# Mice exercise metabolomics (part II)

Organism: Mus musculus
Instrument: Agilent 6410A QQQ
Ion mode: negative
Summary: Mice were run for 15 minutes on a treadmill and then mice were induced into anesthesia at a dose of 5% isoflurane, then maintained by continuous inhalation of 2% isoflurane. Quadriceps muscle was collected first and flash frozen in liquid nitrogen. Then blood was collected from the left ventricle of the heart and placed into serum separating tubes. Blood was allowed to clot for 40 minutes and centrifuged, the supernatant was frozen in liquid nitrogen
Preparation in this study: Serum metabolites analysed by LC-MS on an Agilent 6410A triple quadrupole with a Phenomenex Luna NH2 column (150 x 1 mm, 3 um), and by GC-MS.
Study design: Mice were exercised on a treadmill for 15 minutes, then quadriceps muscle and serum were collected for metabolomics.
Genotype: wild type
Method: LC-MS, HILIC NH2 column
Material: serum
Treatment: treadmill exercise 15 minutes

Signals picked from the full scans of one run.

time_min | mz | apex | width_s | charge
3.65 | 985.488 | 8.5e2 | 20 | 1
3.65 | 924.567 | 8.2e2 | 19 | -
3.67 | 85.030 | 1.2e3 | 41 | -
3.68 | 296.269 | 8.3e2 | 8 | -
3.70 | 899.565 | 3.3e3 | 18 | 1
3.70 | 945.512 | 2.9e3 | 34 | -
3.70 | 507.298 | 2.5e3 | 13 | 1
3.70 | 101.025 | 1.6e3 | 55 | -
3.70 | 367.229 | 1.3e3 | 12 | -
3.70 | 898.557 | 9.8e2 | 20 | -
3.72 | 905.518 | 1.2e3 | 19 | 1
3.72 | 509.317 | 8.3e2 | 13 | 1
3.73 | 295.264 | 2.9e3 | 15 | -
3.73 | 895.536 | 1.8e3 | 17 | 1
3.73 | 463.326 | 1.2e3 | 19 | -
3.73 | 960.489 | 1.1e3 | 29 | -
3.73 | 299.256 | 9.5e2 | 9 | -
3.75 | 897.550 | 1.8e3 | 19 | -
3.75 | 379.248 | 1.5e3 | 8 | -
3.77 | 471.333 | 1.1e3 | 21 | 1
3.78 | 946.516 | 1.5e3 | 33 | 1
3.80 | 193.058 | 2.4e3 | 43 | -
3.80 | 209.079 | 1.1e3 | 12 | -
3.82 | 319.231 | 1.9e3 | 7 | -
3.82 | 961.483 | 1.1e3 | 29 | 1
3.82 | 941.494 | 1.1e3 | 15 | 1
3.82 | 271.087 | 1.0e3 | 41 | -
3.82 | 304.392 | 9.7e2 | 11 | -
3.83 | 113.025 | 3.8e3 | 51 | -
3.83 | 341.212 | 2.1e3 | 10 | -
3.83 | 959.482 | 1.9e3 | 36 | -
3.83 | 483.297 | 1.6e3 | 10 | 1
3.83 | 249.150 | 1.4e3 | 8 | -
3.83 | 875.549 | 1.1e3 | 7 | -
3.83 | 298.159 | 8.6e2 | 12 | -
3.85 | 317.226 | 3.8e3 | 12 | 1
3.85 | 249.153 | 1.4e3 | 8 | -
3.85 | 627.499 | 1.2e3 | 12 | 1
3.85 | 171.103 | 9.3e2 | 14 | -
3.87 | 461.311 | 3.0e3 | 12 | 1
3.87 | 377.236 | 2.8e3 | 9 | 1
3.87 | 879.505 | 1.0e3 | 15 | 1
3.88 | 855.502 | 2.1e3 | 12 | 1
3.88 | 161.046 | 1.9e3 | 44 | -
3.88 | 218.036 | 1.8e3 | 16 | -
3.88 | 849.549 | 1.5e3 | 13 | 1
3.88 | 388.821 | 8.7e2 | 24 | -
3.88 | 128.072 | 8.4e2 | 33 | -
3.88 | 326.187 | 8.2e2 | 9 | -
3.90 | 821.521 | 2.3e3 | 12 | -
3.90 | 219.045 | 1.2e3 | 27 | -
3.90 | 375.222 | 1.2e3 | 8 | -
3.90 | 280.988 | 1.0e3 | 10 | -
3.90 | 330.980 | 9.1e2 | 25 | -
3.90 | 893.498 | 8.7e2 | 7 | -
3.92 | 459.296 | 2.3e3 | 12 | 1
3.92 | 823.533 | 1.5e3 | 13 | -
3.92 | 847.537 | 1.4e3 | 12 | 1
3.92 | 705.991 | 8.5e2 | 113 | -
3.93 | 831.503 | 3.2e3 | 13 | 1
3.93 | 375.219 | 1.4e3 | 10 | -
3.93 | 481.309 | 8.8e2 | 11 | -
3.95 | 435.297 | 4.1e3 | 12 | 1
3.95 | 201.022 | 2.5e3 | 11 | -
3.95 | 271.231 | 2.2e3 | 9 | -
3.95 | 230.987 | 1.2e3 | 43 | -
3.95 | 822.528 | 1.1e3 | 12 | -
3.95 | 261.056 | 8.7e2 | 6 | -
3.95 | 819.510 | 8.7e2 | 16 | -
3.97 | 899.558 | 1.0e3 | 22 | -
3.97 | 805.488 | 9.9e2 | 14 | -
3.98 | 130.993 | 1.3e3 | 19 | -
4.00 | 544.968 | 9.0e2 | 25 | -
4.02 | 180.061 | 8.9e2 | 24 | -
4.02 | 343.231 | 8.4e2 | 16 | -
4.03 | 280.983 | 1.2e3 | 32 | -
4.05 | 312.141 | 1.4e3 | 13 | -
4.05 | 298.247 | 1.1e3 | 16 | -
4.05 | 265.217 | 9.0e2 | 14 | -
4.07 | 180.990 | 1.0e3 | 28 | -
4.07 | 763.512 | 8.2e2 | 18 | -
4.08 | 275.202 | 1.3e3 | 19 | -
4.10 | 211.068 | 8.6e2 | 17 | -
4.10 | 149.044 | 8.3e2 | 39 | -
4.17 | 295.229 | 1.3e3 | 22 | -
4.17 | 215.165 | 1.1e3 | 8 | -
4.17 | 218.038 | 1.0e3 | 13 | -
4.17 | 692.316 | 8.6e2 | 6 | -
4.18 | 251.201 | 3.9e3 | 15 | 1
4.18 | 239.197 | 1.2e3 | 10 | -
4.18 | 180.990 | 9.4e2 | 36 | -
4.18 | 249.183 | 9.3e2 | 19 | -
4.20 | 187.008 | 3.2e3 | 13 | -
4.20 | 555.272 | 2.8e3 | 20 | 1
4.20 | 343.226 | 1.2e3 | 9 | 1
4.22 | 218.034 | 1.1e3 | 7 | -
4.23 | 269.228 | 2.1e3 | 4 | -
4.23 | 395.292 | 2.0e3 | 20 | 1
4.30 | 509.288 | 3.0e3 | 20 | 1
4.30 | 762.508 | 1.9e3 | 72 | 1
